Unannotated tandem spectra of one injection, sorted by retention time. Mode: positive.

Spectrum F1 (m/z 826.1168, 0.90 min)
622.0290 100.0;
188.0711 35.9;
623.0302 15.6;
205.0977 13.3;
189.0746 4.5;
206.0995 2.9;
146.0606 2.7;
540.0054 2.5

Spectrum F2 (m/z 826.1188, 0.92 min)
622.0289 100.0;
188.0710 27.8;
623.0319 13.9;
205.0970 13.3;
189.0737 3.8;
624.0319 2.9;
206.0994 2.1

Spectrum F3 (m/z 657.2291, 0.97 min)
188.0710 100.0;
205.0972 33.4;
249.0579 13.0;
189.0766 12.4;
159.0880 8.6;
291.0937 7.3;
209.0796 5.8;
206.1047 5.3;
475.1333 5.3

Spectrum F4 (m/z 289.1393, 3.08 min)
139.0387 100.0;
123.0447 49.0;
147.0447 24.8;
161.0605 15.9;
207.0638 10.6;
119.0493 9.5;
189.0542 6.3;
179.0739 5.7;
140.0438 5.5;
123.0809 4.8;
165.0535 4.8;
91.0555 4.7;
111.0430 4.6;
133.0635 4.4;
127.0406 4.4;
157.0190 4.2;
115.0568 4.1;
81.0713 4.0;
159.0433 3.6;
151.0364 3.5;
147.1169 2.9;
153.0546 2.9;
139.0070 2.8;
143.0487 2.8;
180.0777 2.8;
162.0612 2.7;
177.0543 2.6;
124.0507 2.6

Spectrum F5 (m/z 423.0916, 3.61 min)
191.0703 100.0;
233.0267 13.6;
163.0751 13.2;
192.0737 8.3;
237.1110 4.1;
164.0767 3.1;
303.0523 2.6;
176.0499 2.3;
267.1243 2.0

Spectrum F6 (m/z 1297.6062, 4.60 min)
423.3614 100.0;
177.0383 42.7;
325.1147 36.3;
163.0593 35.6;
353.0703 31.6;
321.0818 30.9;
159.0309 28.3;
441.3721 27.4;
424.3672 24.8;
141.0192 23.1;
455.3511 21.9;
335.0664 18.1;
145.0472 17.1;
439.3600 17.1;
650.3998 16.9;
437.3399 15.5;
354.0714 14.5;
421.3471 14.5;
203.1823 12.2;
442.3780 12.2;
456.3555 12.1;
405.3554 12.0;
649.3868 10.6;
438.3391 10.0;
85.0294 9.7;
303.0739 9.7;
425.3704 9.7;
201.1651 9.6

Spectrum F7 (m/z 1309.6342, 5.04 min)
205.0706 100.0;
423.3642 11.9;
159.0279 10.5;
141.0182 9.7;
206.0740 8.9;
127.0386 7.8;
353.0718 7.7;
187.0616 7.1;
177.0372 6.3;
169.0516 5.3;
424.3712 4.6;
335.0603 4.3;
145.0495 4.2;
599.3904 3.6;
163.0597 3.5;
337.1118 3.4;
109.0288 3.3;
321.0805 3.1;
441.3735 3.0;
217.1932 2.7;
317.0502 2.7;
405.3517 2.6;
177.1657 2.5;
207.0774 2.4;
161.1323 2.2;
354.0763 2.2;
339.0939 2.1

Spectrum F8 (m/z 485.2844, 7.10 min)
313.2744 100.0;
314.2776 21.1;
155.0105 11.3;
98.9836 7.5;
173.0216 6.2;
109.1015 5.9;
123.0415 4.8;
209.0775 4.3;
97.0663 4.3;
95.0859 4.3;
181.0833 4.3;
295.1505 4.1;
85.1025 3.9;
239.2374 3.8;
223.0922 3.0;
123.0805 3.0;
179.1045 2.9;
237.1132 2.6;
257.2519 2.6;
267.1171 2.5;
137.0569 2.4;
123.1180 2.4;
315.2779 2.2;
81.0714 2.2;
113.0591 2.1;
99.0459 2.1;
195.0976 2.1;
163.0727 2.0

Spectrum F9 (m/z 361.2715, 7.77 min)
361.2720 100.0;
161.1328 10.8;
97.0664 10.2;
123.0797 10.2;
123.1185 10.0;
147.0829 8.8;
111.0796 8.1;
121.1032 7.1;
115.0784 6.9;
137.0968 6.7;
81.0704 6.6;
165.0524 6.2;
305.1308 6.2;
179.1464 5.9;
163.1144 5.9;
123.0422 5.5;
197.0787 5.3;
99.0463 5.3;
139.0067 5.2;
235.0932 5.2;
149.0952 5.0;
122.1057 5.0;
109.1037 4.8

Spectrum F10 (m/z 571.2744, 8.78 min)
123.0423 100.0;
181.0836 61.4;
329.1565 58.1;
209.0783 50.6;
197.0785 46.7;
267.1193 33.5;
325.1551 32.4;
137.0578 31.7;
253.1057 31.5;
323.1458 31.4;
123.0802 28.2;
255.1217 28.1;
237.1090 27.0;
113.0581 26.7;
311.1455 26.2;
183.0640 26.1;
283.1158 24.9;
195.0993 24.0;
313.1648 23.3;
211.0940 22.8;
235.1284 22.1;
297.1297 21.9;
327.1393 21.5;
123.1167 21.1;
325.1247 20.8;
309.1288 19.7;
169.0840 19.3;
253.1418 19.3

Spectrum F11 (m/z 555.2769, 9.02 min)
123.0413 100.0;
181.0836 63.0;
195.0989 45.5;
123.0802 39.6;
209.0776 38.2;
295.1520 36.2;
311.1469 33.9;
237.1086 32.1;
197.0814 31.5;
137.0580 29.4;
163.0735 27.8;
179.1057 27.5;
555.2774 25.0;
251.1252 24.4;
211.0947 23.8;
97.0639 23.6;
177.0874 23.2;
255.1200 22.8;
313.1613 22.6;
183.0613 22.2;
207.0959 22.0;
281.1398 21.9;
179.0664 21.4;
283.1189 19.9;
553.2946 19.7;
253.1406 19.3;
309.1316 18.9;
193.0838 18.8

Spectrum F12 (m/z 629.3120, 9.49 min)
329.1564 100.0;
123.0421 82.4;
255.1195 54.4;
181.0826 44.3;
137.0581 40.8;
197.0804 32.1;
209.0792 30.7;
323.1458 30.7;
195.1003 29.3;
139.0747 29.0;
223.0929 27.4;
311.1451 26.5;
341.1578 26.2;
325.1598 26.1;
211.0957 26.0;
313.1616 24.8;
137.0946 24.7;
193.0844 23.9;
183.0625 22.7;
237.1094 22.0;
267.1183 21.9;
97.0658 21.6;
627.3289 20.4;
309.1319 19.7;
327.1384 19.5;
369.1854 19.3;
123.0798 19.2;
387.1992 18.9

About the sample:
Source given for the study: food metagenome
Mass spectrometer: maXis
Run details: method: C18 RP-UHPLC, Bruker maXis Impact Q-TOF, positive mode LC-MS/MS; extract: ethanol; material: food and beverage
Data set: Global Foodomics dataset 3500
MassIVE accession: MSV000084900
